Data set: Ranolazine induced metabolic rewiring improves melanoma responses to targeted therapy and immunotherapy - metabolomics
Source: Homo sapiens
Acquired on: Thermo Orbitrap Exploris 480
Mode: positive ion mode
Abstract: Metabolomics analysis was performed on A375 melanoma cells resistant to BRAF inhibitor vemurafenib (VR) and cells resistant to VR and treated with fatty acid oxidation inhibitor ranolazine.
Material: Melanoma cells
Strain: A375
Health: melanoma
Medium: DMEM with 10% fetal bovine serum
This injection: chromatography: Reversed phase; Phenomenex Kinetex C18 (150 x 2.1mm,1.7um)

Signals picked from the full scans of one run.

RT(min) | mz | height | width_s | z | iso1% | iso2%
3.47 | 188.093 | 5.6e4 | 2 | - | - | -
3.47 | 119.082 | 4.9e4 | 2 | - | - | -
3.49 | 227.408 | 6.8e4 | 2 | - | - | -
3.50 | 140.068 | 1.1e5 | 22 | - | - | -
3.50 | 110.522 | 4.3e4 | 2 | - | - | -
3.51 | 175.098 | 7.7e4 | 1 | - | - | -
3.51 | 381.298 | 6.1e4 | 5 | - | - | -
3.51 | 438.298 | 4.3e4 | 9 | - | - | -
3.52 | 227.409 | 8.4e4 | 4 | - | - | -
3.52 | 115.050 | 7.8e4 | 2 | - | - | -
3.52 | 140.118 | 1.5e5 | 11 | - | - | -
3.52 | 143.082 | 6.7e4 | 5 | - | - | -
3.52 | 142.134 | 6.1e4 | 9 | - | - | -
3.55 | 636.338 | 2.1e5 | 2 | 1 | 13 | -
3.55 | 622.370 | 5.7e4 | 2 | - | - | -
3.56 | 79.029 | 9.3e4 | 24 | - | - | -
3.56 | 640.421 | 5.9e5 | 2 | 1 | 41 | -
3.56 | 227.410 | 9.6e4 | 5 | - | - | -
3.56 | 594.494 | 8.4e4 | 3 | 1 | 40 | -
3.56 | 654.437 | 8.0e4 | 1 | 1 | 51 | -
3.56 | 727.453 | 8.0e4 | 1 | - | - | -
3.56 | 681.448 | 7.6e4 | 2 | 1 | 34 | -
3.56 | 683.464 | 5.3e4 | 2 | 1 | 43 | -
3.56 | 724.490 | 5.2e4 | 2 | - | - | -
3.56 | 628.421 | 4.0e4 | 2 | - | - | -
3.56 | 676.421 | 9.2e5 | 2 | 1 | 42 | 10
3.56 | 635.335 | 6.1e5 | 2 | - | - | -
3.56 | 68.818 | 2.2e5 | 2 | - | - | -
3.56 | 68.268 | 1.4e5 | 2 | - | - | -
3.56 | 491.337 | 1.1e5 | 2 | 1 | 32 | -
3.56 | 68.930 | 8.6e4 | 2 | - | - | -
3.56 | 68.379 | 5.5e4 | 2 | - | - | -
3.56 | 597.379 | 5.4e4 | 2 | 1 | 31 | -
3.56 | 75.158 | 4.2e4 | 2 | - | - | -
3.57 | 108.056 | 6.3e4 | 2 | - | - | -
3.57 | 147.067 | 4.6e4 | 4 | - | - | -
3.58 | 123.079 | 9.9e5 | 2 | - | - | -
3.58 | 140.082 | 9.9e5 | 2 | - | - | -
3.58 | 163.098 | 7.4e5 | 4 | 1 | 9 | -
3.58 | 87.092 | 7.2e5 | 1 | - | - | -
3.58 | 97.076 | 6.9e5 | 1 | - | - | -
3.58 | 128.118 | 6.0e5 | 2 | - | - | -
3.58 | 126.103 | 4.5e5 | 2 | - | - | -
3.58 | 95.061 | 4.3e5 | 2 | - | - | -
3.58 | 112.087 | 3.8e5 | 2 | - | - | -
3.58 | 122.071 | 3.6e5 | 2 | - | - | -
3.58 | 136.087 | 2.9e5 | 2 | - | - | -
3.58 | 96.068 | 2.9e5 | 2 | - | - | -
3.58 | 98.071 | 2.6e5 | 2 | - | - | -
3.58 | 138.103 | 2.0e5 | 2 | - | - | -
3.58 | 149.082 | 2.0e5 | 4 | - | - | -
3.58 | 107.061 | 2.0e5 | 2 | - | - | -
3.58 | 82.053 | 1.9e5 | 2 | - | - | -
3.58 | 167.093 | 1.8e5 | 8 | - | - | -
3.58 | 148.087 | 1.3e5 | 2 | - | - | -
3.58 | 100.063 | 1.3e5 | 2 | - | - | -
3.58 | 109.076 | 1.2e5 | 2 | - | - | -
3.58 | 135.079 | 1.2e5 | 2 | - | - | -
3.58 | 175.098 | 1.2e5 | 2 | - | - | -
3.58 | 121.064 | 1.1e5 | 2 | - | - | -
3.58 | 120.056 | 1.0e5 | 2 | - | - | -
3.58 | 169.145 | 9.9e4 | 4 | - | - | -
3.58 | 100.039 | 9.8e4 | 2 | - | - | -
3.58 | 150.103 | 9.2e4 | 2 | - | - | -
3.58 | 138.066 | 8.5e4 | 2 | - | - | -
3.58 | 174.090 | 8.0e4 | 2 | - | - | -
3.58 | 68.049 | 7.8e4 | 2 | - | - | -
3.58 | 955.591 | 7.7e4 | 2 | 1 | 55 | -
3.58 | 149.095 | 7.2e4 | 2 | - | - | -
3.58 | 162.090 | 6.7e4 | 1 | - | - | -
3.58 | 134.071 | 6.1e4 | 3 | - | - | -
3.58 | 165.077 | 5.2e4 | 6 | - | - | -
3.58 | 159.067 | 4.9e4 | 2 | - | - | -
3.58 | 80.037 | 1.1e5 | 11 | - | - | -
3.58 | 381.131 | 9.9e4 | 19 | - | - | -
3.58 | 950.636 | 6.3e4 | 2 | 1 | 67 | -
3.59 | 796.582 | 5.8e4 | 9 | 1 | 58 | -
3.59 | 814.573 | 4.3e4 | 6 | - | - | -
3.61 | 780.552 | 5.7e5 | 9 | 1 | 51 | -
3.61 | 754.536 | 5.6e5 | 9 | 1 | 46 | -
3.61 | 768.552 | 2.1e5 | 9 | - | - | -
3.61 | 756.553 | 1.8e5 | 9 | - | - | -
3.61 | 794.568 | 1.4e5 | 9 | - | - | -
3.61 | 832.583 | 1.2e5 | 17 | - | - | -
3.61 | 830.567 | 1.1e5 | 14 | 1 | 60 | -
3.61 | 86.952 | 6.8e4 | 8 | - | - | -
3.61 | 856.583 | 5.6e4 | 8 | 1 | 59 | -
3.61 | 858.599 | 5.2e4 | 5 | - | - | -
3.61 | 806.567 | 2.8e5 | 9 | 1 | 47 | -
3.61 | 728.521 | 1.5e5 | 9 | 1 | 43 | -
3.61 | 177.113 | 1.3e5 | 5 | - | - | -
3.61 | 190.109 | 8.5e4 | 4 | - | - | -
3.61 | 556.457 | 6.8e4 | 4 | 1 | 37 | -
3.61 | 798.542 | 5.5e4 | 9 | 1 | 52 | -
3.61 | 816.589 | 4.8e4 | 13 | 1 | 66 | -
3.61 | 790.574 | 4.8e4 | 6 | - | - | -
3.61 | 110.522 | 4.8e4 | 4 | - | - | -
3.61 | 742.536 | 4.7e4 | 6 | - | - | -
3.61 | 436.340 | 4.1e4 | 2 | - | - | -
3.62 | 131.082 | 2.1e5 | 1 | - | - | -
3.62 | 129.066 | 1.1e5 | 1 | - | - | -
3.62 | 193.145 | 5.2e4 | 2 | - | - | -
3.62 | 204.124 | 4.3e4 | 4 | - | - | -
3.62 | 170.092 | 4.3e4 | 2 | - | - | -
3.62 | 127.106 | 4.1e4 | 13 | - | - | -
3.62 | 578.439 | 1.9e5 | 3 | 1 | 36 | -
3.63 | 203.091 | 5.3e4 | 10 | - | - | -
3.63 | 740.557 | 5.0e4 | 9 | - | - | -
3.63 | 640.195 | 9.5e4 | 4 | 1 | 55 | 35
3.64 | 163.098 | 5.6e5 | 1 | - | - | -
3.64 | 175.098 | 1.1e5 | 2 | - | - | -
3.64 | 173.082 | 4.6e4 | 7 | - | - | -
3.64 | 532.470 | 4.4e4 | 5 | 1 | 42 | -
3.65 | 536.166 | 4.2e5 | 6 | 1 | 41 | -
3.65 | 86.249 | 5.7e4 | 4 | - | - | -
3.65 | 741.195 | 5.1e4 | 4 | 1 | 59 | -
3.66 | 97.076 | 5.0e5 | 2 | - | - | -
3.66 | 781.188 | 2.7e5 | 4 | 1 | 63 | 47
3.67 | 538.162 | 1.2e5 | 5 | 1 | 37 | -
3.67 | 784.186 | 6.9e4 | 4 | - | - | -
3.68 | 146.980 | 2.8e5 | 3 | - | - | -
3.68 | 192.124 | 1.0e5 | 10 | - | - | -
3.68 | 175.098 | 8.2e4 | 2 | - | - | -
3.68 | 195.160 | 4.3e4 | 2 | - | - | -
3.69 | 128.118 | 6.0e5 | 2 | - | - | -
3.69 | 126.103 | 4.9e5 | 4 | - | - | -
3.69 | 112.087 | 4.1e5 | 6 | 1 | 7 | -
3.69 | 167.129 | 2.2e5 | 5 | - | - | -
3.69 | 277.128 | 2.1e5 | 26 | 1 | 15 | -
3.69 | 151.098 | 2.1e5 | 6 | - | - | -
3.69 | 178.109 | 9.1e4 | 5 | - | - | -
3.69 | 166.134 | 6.0e4 | 7 | - | - | -
3.69 | 191.129 | 4.7e4 | 4 | - | - | -
3.69 | 163.098 | 8.5e5 | 5 | - | - | -
3.69 | 95.061 | 4.9e5 | 5 | 1 | 4 | -
3.69 | 179.093 | 3.6e5 | 6 | - | - | -
3.69 | 107.061 | 3.0e5 | 6 | - | - | -
3.69 | 161.082 | 2.4e5 | 5 | 1 | 8 | -
3.69 | 166.097 | 2.4e5 | 6 | - | - | -
3.69 | 82.053 | 2.2e5 | 4 | - | - | -
3.69 | 138.103 | 2.2e5 | 5 | - | - | -
3.69 | 176.106 | 2.1e5 | 11 | - | - | -
3.69 | 202.109 | 2.0e5 | 5 | - | - | -
3.69 | 96.056 | 1.8e5 | 5 | - | - | -
3.69 | 152.118 | 1.4e5 | 9 | - | - | -
3.69 | 138.066 | 1.3e5 | 3 | - | - | -
3.69 | 200.093 | 1.3e5 | 2 | - | - | -
3.69 | 160.074 | 1.3e5 | 5 | - | - | -
3.69 | 120.056 | 1.2e5 | 5 | - | - | -
3.69 | 150.103 | 1.1e5 | 5 | - | - | -
3.69 | 152.082 | 9.7e4 | 2 | - | - | -
3.69 | 181.145 | 9.5e4 | 5 | - | - | -
3.69 | 180.124 | 8.8e4 | 6 | - | - | -
3.69 | 68.049 | 8.8e4 | 4 | - | - | -
3.69 | 149.095 | 8.8e4 | 5 | - | - | -
3.69 | 154.097 | 8.7e4 | 6 | - | - | -
3.69 | 137.082 | 7.6e4 | 6 | - | - | -
3.69 | 228.232 | 7.4e4 | 6 | - | - | -
3.69 | 189.113 | 6.3e4 | 2 | - | - | -
3.69 | 94.053 | 5.9e4 | 6 | - | - | -
3.69 | 188.093 | 5.1e4 | 3 | - | - | -
3.69 | 271.227 | 4.8e4 | 4 | - | - | -
3.69 | 125.084 | 4.1e4 | 12 | - | - | -
3.70 | 178.134 | 5.3e4 | 4 | - | - | -
3.70 | 181.108 | 4.4e4 | 6 | - | - | -
3.71 | 164.118 | 5.7e4 | 8 | - | - | -
3.71 | 270.279 | 4.9e4 | 3 | - | - | -
3.72 | 727.453 | 1.9e5 | 3 | 1 | 42 | -
3.72 | 683.464 | 9.1e4 | 4 | 1 | 51 | -
3.72 | 724.490 | 6.9e4 | 2 | 1 | 52 | -
3.72 | 628.421 | 7.7e4 | 3 | - | - | -
3.73 | 97.076 | 7.1e5 | 4 | - | - | -
3.73 | 128.118 | 6.8e5 | 1 | - | - | -
3.73 | 126.103 | 5.3e5 | 2 | - | - | -
3.73 | 122.071 | 4.2e5 | 6 | - | - | -
3.73 | 98.071 | 3.3e5 | 6 | - | - | -
3.73 | 136.087 | 3.1e5 | 1 | - | - | -
3.73 | 96.068 | 3.0e5 | 1 | - | - | -
3.73 | 113.107 | 2.3e5 | 5 | - | - | -
3.73 | 100.063 | 2.2e5 | 1 | - | - | -
3.73 | 70.065 | 2.0e5 | 4 | - | - | -
3.73 | 85.040 | 1.7e5 | 4 | - | - | -
3.73 | 135.079 | 1.5e5 | 1 | - | - | -
3.73 | 140.118 | 1.4e5 | 1 | - | - | -
3.73 | 108.068 | 1.1e5 | 6 | - | - | -
3.73 | 72.044 | 1.1e5 | 5 | - | - | -
3.73 | 76.039 | 8.9e4 | 6 | - | - | -
3.73 | 124.051 | 7.9e4 | 1 | - | - | -
3.73 | 165.077 | 7.3e4 | 6 | - | - | -
3.73 | 139.074 | 5.4e4 | 5 | - | - | -
3.73 | 180.096 | 5.1e4 | 13 | - | - | -
3.73 | 84.056 | 4.5e4 | 3 | - | - | -
3.73 | 227.410 | 1.1e5 | 2 | - | - | -
3.73 | 67.042 | 4.8e4 | 8 | - | - | -
3.74 | 654.437 | 2.2e5 | 2 | - | - | -
3.74 | 149.023 | 1.0e5 | 2 | - | - | -
3.74 | 71.158 | 6.2e4 | 2 | - | - | -
3.74 | 681.448 | 1.3e5 | 3 | - | - | -
3.74 | 722.474 | 5.7e4 | 3 | - | - | -
3.74 | 75.270 | 7.6e4 | 2 | - | - | -
3.74 | 491.337 | 6.7e4 | 3 | - | - | -
3.75 | 102.128 | 7.1e5 | 1 | - | - | -
3.75 | 68.268 | 5.6e5 | 3 | - | - | -
3.75 | 90.977 | 5.1e5 | 1 | - | - | -
3.75 | 597.379 | 3.8e5 | 3 | 1 | 36 | -
3.75 | 68.379 | 2.2e5 | 3 | - | - | -
3.75 | 75.158 | 1.7e5 | 3 | - | - | -
3.75 | 82.052 | 8.5e4 | 3 | - | - | -
3.75 | 97.076 | 8.4e5 | 2 | - | - | -
3.75 | 110.071 | 8.2e5 | 3 | - | - | -
3.75 | 111.092 | 8.1e5 | 2 | 1 | 6 | -
3.75 | 803.543 | 6.0e5 | 3 | 1 | 52 | -
3.75 | 95.061 | 4.5e5 | 1 | - | - | -
3.75 | 122.071 | 3.4e5 | 2 | - | - | -
3.75 | 74.060 | 3.2e5 | 3 | - | - | -
3.75 | 136.087 | 3.1e5 | 2 | - | - | -
3.75 | 98.071 | 3.0e5 | 1 | - | - | -
3.75 | 149.023 | 3.0e5 | 3 | - | - | -
3.75 | 99.092 | 2.9e5 | 2 | - | - | -
3.75 | 68.818 | 2.8e5 | 4 | - | - | -
3.75 | 138.103 | 2.8e5 | 2 | - | - | -
3.75 | 131.082 | 2.6e5 | 3 | - | - | -
3.75 | 114.074 | 2.3e5 | 1 | - | - | -
3.75 | 101.035 | 2.2e5 | 2 | - | - | -
3.75 | 114.103 | 1.7e5 | 2 | - | - | -
3.75 | 100.039 | 1.6e5 | 1 | - | - | -
3.75 | 115.050 | 1.3e5 | 3 | - | - | -
3.75 | 117.066 | 1.2e5 | 3 | - | - | -
3.75 | 279.159 | 1.0e5 | 4 | - | - | -
3.75 | 199.181 | 8.3e4 | 8 | - | - | -
3.75 | 709.443 | 8.3e4 | 2 | - | - | -
3.75 | 622.370 | 7.4e4 | 4 | - | - | -
3.75 | 682.451 | 7.2e4 | 4 | - | - | -
3.75 | 139.098 | 6.9e4 | 4 | - | - | -
3.75 | 123.092 | 6.8e4 | 2 | - | - | -
3.75 | 71.060 | 6.7e4 | 2 | - | - | -
3.75 | 141.066 | 6.6e4 | 6 | - | - | -
3.75 | 455.296 | 6.6e4 | 2 | - | - | -
3.75 | 205.017 | 5.6e4 | 1 | - | - | -
3.75 | 163.991 | 5.1e4 | 1 | - | - | -
3.75 | 86.060 | 4.8e4 | 2 | - | - | -
3.75 | 90.507 | 4.3e4 | 1 | - | - | -
3.75 | 116.071 | 4.1e4 | 3 | - | - | -
3.75 | 186.981 | 4.1e4 | 9 | - | - | -
3.76 | 113.107 | 2.7e5 | 3 | - | - | -
3.76 | 665.416 | 2.2e5 | 2 | 1 | 47 | -
3.76 | 679.432 | 1.9e5 | 4 | 1 | 44 | -
3.76 | 109.076 | 1.4e5 | 2 | - | - | -
3.76 | 72.081 | 1.2e5 | 2 | - | - | -
3.76 | 687.348 | 8.3e4 | 2 | - | - | -
3.76 | 294.155 | 5.3e4 | 4 | - | - | -
3.76 | 126.103 | 8.3e5 | 3 | - | - | -
3.76 | 112.087 | 5.5e5 | 2 | - | - | -
3.76 | 70.065 | 2.5e5 | 2 | - | - | -
3.76 | 127.087 | 2.1e5 | 3 | - | - | -
3.76 | 100.112 | 2.0e5 | 5 | - | - | -
3.76 | 169.145 | 1.3e5 | 4 | - | - | -
3.76 | 195.123 | 5.8e4 | 4 | - | - | -
3.76 | 173.078 | 5.2e4 | 2 | - | - | -
3.77 | 299.110 | 8.2e5 | 3 | 1 | 11 | -
3.77 | 153.113 | 4.6e5 | 3 | - | - | -
3.77 | 621.367 | 4.5e5 | 4 | - | - | -
3.77 | 655.432 | 3.6e5 | 2 | 1 | 41 | -
3.77 | 141.102 | 2.8e5 | 2 | - | - | -
3.77 | 155.129 | 2.5e5 | 3 | - | - | -
3.77 | 243.942 | 1.9e5 | 1 | - | - | -
3.77 | 194.140 | 1.5e5 | 2 | - | - | -
3.77 | 229.137 | 1.2e5 | 2 | - | - | -
3.77 | 125.107 | 1.2e5 | 2 | - | - | -
3.77 | 229.141 | 9.7e4 | 2 | - | - | -
3.77 | 179.129 | 9.6e4 | 3 | - | - | -
3.77 | 481.254 | 9.2e4 | 2 | - | - | -
3.77 | 245.100 | 7.9e4 | 2 | - | - | -
3.77 | 105.043 | 5.4e4 | 2 | - | - | -
3.77 | 436.342 | 5.3e4 | 1 | - | - | -
3.77 | 88.112 | 7.4e5 | 2 | - | - | -
3.77 | 610.184 | 5.0e5 | 3 | 1 | 51 | 42
3.77 | 115.123 | 4.5e5 | 2 | - | - | -
3.77 | 165.113 | 3.3e5 | 3 | - | - | -
3.77 | 107.967 | 2.1e5 | 1 | - | - | -
3.77 | 218.920 | 2.0e5 | 2 | - | - | -
3.77 | 194.115 | 1.7e5 | 2 | - | - | -
3.77 | 379.917 | 1.1e5 | 1 | - | - | -
3.77 | 383.204 | 1.0e5 | 3 | - | - | -
3.77 | 365.194 | 8.9e4 | 2 | - | - | -
3.77 | 448.291 | 8.8e4 | 1 | - | - | -
3.77 | 136.112 | 7.7e4 | 1 | - | - | -
3.77 | 862.555 | 7.2e4 | 1 | - | - | -
3.77 | 180.099 | 7.0e4 | 2 | - | - | -
3.77 | 116.082 | 6.3e4 | 1 | - | - | -
3.77 | 173.137 | 4.8e4 | 3 | - | - | -
3.78 | 294.939 | 9.7e5 | 1 | - | - | -
3.78 | 498.901 | 8.2e5 | 1 | - | - | -
3.78 | 393.298 | 7.1e5 | 2 | 1 | 22 | -
3.78 | 216.923 | 6.8e5 | 1 | - | - | -
3.78 | 850.555 | 5.7e5 | 2 | 1 | 45 | 15
3.78 | 566.889 | 5.6e5 | 1 | - | - | -
3.78 | 420.885 | 3.3e5 | 1 | - | - | -
3.78 | 352.898 | 3.3e5 | 1 | - | - | -
3.78 | 782.061 | 3.1e5 | 2 | - | - | -
3.78 | 876.571 | 2.6e5 | 2 | 1 | 55 | -
3.78 | 488.872 | 2.3e5 | 1 | - | - | -
3.78 | 125.071 | 2.2e5 | 3 | - | - | -
3.78 | 217.105 | 2.2e5 | 3 | - | - | -
3.78 | 116.144 | 2.1e5 | 2 | - | - | -
3.78 | 454.293 | 2.0e5 | 2 | - | - | -
3.78 | 129.066 | 2.0e5 | 3 | - | - | -
3.78 | 70.593 | 1.9e5 | 1 | - | - | -
3.78 | 918.542 | 1.6e5 | 2 | 1 | 56 | -
3.78 | 793.560 | 1.4e5 | 2 | 2 | 58 | -
3.78 | 371.316 | 1.4e5 | 2 | - | - | -
3.78 | 748.528 | 1.3e5 | 3 | 1 | 51 | -
3.78 | 808.076 | 1.3e5 | 2 | - | - | -
3.78 | 80.948 | 1.2e5 | 1 | - | - | -
3.78 | 284.910 | 1.2e5 | 1 | - | - | -
3.78 | 756.045 | 1.0e5 | 2 | - | - | -
3.78 | 206.140 | 9.8e4 | 2 | - | - | -
3.78 | 172.094 | 9.6e4 | 1 | - | - | -
3.78 | 774.545 | 9.2e4 | 2 | - | - | -
3.78 | 273.097 | 9.1e4 | 2 | - | - | -
3.78 | 142.097 | 8.9e4 | 3 | - | - | -
3.78 | 820.584 | 8.8e4 | 2 | - | - | -
3.78 | 898.555 | 6.4e4 | 2 | - | - | -
3.78 | 829.568 | 4.8e4 | 2 | - | - | -
3.78 | 768.552 | 8.6e5 | 2 | 1 | 46 | -
3.78 | 703.575 | 8.3e5 | 4 | 1 | 51 | -
3.78 | 806.568 | 7.2e5 | 2 | 1 | 63 | -
3.78 | 794.568 | 5.6e5 | 2 | - | - | -
3.78 | 84.510 | 5.5e5 | 2 | - | - | -
3.78 | 756.552 | 5.5e5 | 2 | 1 | 58 | -
3.78 | 242.925 | 5.0e5 | 1 | - | - | -
3.78 | 795.574 | 4.8e5 | 2 | 1 | 47 | 25
3.78 | 834.602 | 4.7e5 | 2 | 1 | 54 | -
3.78 | 728.521 | 4.3e5 | 2 | 1 | 44 | -
3.78 | 634.876 | 4.0e5 | 1 | - | - | -
3.78 | 121.966 | 3.9e5 | 2 | - | - | -
3.78 | 832.583 | 3.7e5 | 2 | 1 | 47 | -
3.78 | 830.568 | 3.4e5 | 2 | 1 | 52 | -
3.78 | 783.069 | 3.4e5 | 2 | 1 | 38 | -
3.78 | 720.554 | 3.3e5 | 3 | 1 | 56 | -
3.78 | 123.964 | 3.3e5 | 1 | - | - | -
3.78 | 725.557 | 3.2e5 | 2 | 1 | 47 | -
3.78 | 792.590 | 3.0e5 | 2 | 1 | 42 | -
3.78 | 103.955 | 3.0e5 | 1 | - | - | -
3.78 | 702.864 | 2.9e5 | 1 | - | - | -
3.78 | 718.575 | 2.9e5 | 4 | 1 | 57 | -
3.78 | 441.189 | 2.9e5 | 1 | - | - | -
3.78 | 822.523 | 2.6e5 | 2 | 1 | 50 | -
3.78 | 213.142 | 2.6e5 | 2 | - | - | -
3.78 | 769.053 | 2.5e5 | 2 | 1 | 43 | -
3.78 | 770.569 | 2.5e5 | 2 | - | - | -
3.78 | 122.097 | 2.4e5 | 2 | - | - | -
3.78 | 84.621 | 2.4e5 | 2 | - | - | -
3.78 | 150.128 | 2.3e5 | 2 | - | - | -
3.78 | 848.538 | 2.3e5 | 2 | 1 | 67 | -
3.78 | 771.575 | 2.3e5 | 2 | 2 | 65 | -
3.78 | 194.118 | 2.3e5 | 2 | - | - | -
3.78 | 330.204 | 2.2e5 | 1 | - | - | -
3.78 | 87.401 | 2.2e5 | 2 | - | - | -
3.78 | 744.590 | 2.1e5 | 2 | 1 | 43 | -
3.78 | 86.952 | 2.1e5 | 1 | - | - | -
3.78 | 796.076 | 2.1e5 | 2 | 2 | 108 | -
3.78 | 446.888 | 2.0e5 | 1 | - | - | -
3.78 | 158.154 | 2.0e5 | 2 | - | - | -
3.78 | 795.069 | 2.0e5 | 2 | - | - | -
3.78 | 289.177 | 1.9e5 | 1 | - | - | -
3.78 | 378.900 | 1.8e5 | 1 | - | - | -
3.78 | 182.190 | 1.7e5 | 1 | - | - | -
3.78 | 105.954 | 1.6e5 | 1 | - | - | -
3.78 | 115.087 | 1.6e5 | 4 | - | - | -
3.78 | 742.536 | 1.6e5 | 2 | 1 | 47 | -
3.78 | 785.085 | 1.5e5 | 2 | - | - | -
3.78 | 767.543 | 1.5e5 | 2 | 2 | 67 | -
3.78 | 310.913 | 1.5e5 | 1 | - | - | -
3.78 | 792.553 | 1.5e5 | 2 | - | - | -
3.78 | 248.164 | 1.5e5 | 1 | - | - | -
3.78 | 814.573 | 1.3e5 | 2 | - | - | -
3.78 | 184.133 | 1.3e5 | 2 | - | - | -
3.78 | 744.555 | 1.3e5 | 3 | 1 | 51 | -
3.78 | 257.168 | 1.3e5 | 1 | - | - | -
3.78 | 809.084 | 1.3e5 | 2 | - | - | -
3.78 | 816.589 | 1.2e5 | 1 | - | - | -
3.78 | 342.264 | 1.2e5 | 1 | - | - | -
3.78 | 86.097 | 1.2e5 | 2 | - | - | -
3.78 | 758.062 | 1.2e5 | 2 | - | - | -
3.78 | 858.599 | 1.2e5 | 2 | - | - | -
3.78 | 818.606 | 1.1e5 | 2 | - | - | -
3.78 | 740.557 | 1.1e5 | 2 | - | - | -
3.78 | 405.238 | 1.1e5 | 3 | - | - | -
3.78 | 874.554 | 1.0e5 | 2 | 1 | 55 | -
3.78 | 189.113 | 1.0e5 | 2 | - | - | -
3.78 | 798.601 | 1.0e5 | 2 | - | - | -
3.78 | 84.398 | 9.6e4 | 2 | - | - | -
3.78 | 87.512 | 9.4e4 | 2 | - | - | -
3.78 | 836.539 | 9.0e4 | 2 | - | - | -
3.78 | 89.843 | 8.7e4 | 2 | - | - | -
3.78 | 166.107 | 8.6e4 | 2 | - | - | -
3.78 | 776.061 | 8.5e4 | 2 | - | - | -
3.78 | 87.177 | 8.1e4 | 1 | - | - | -
3.78 | 87.064 | 8.0e4 | 1 | - | - | -
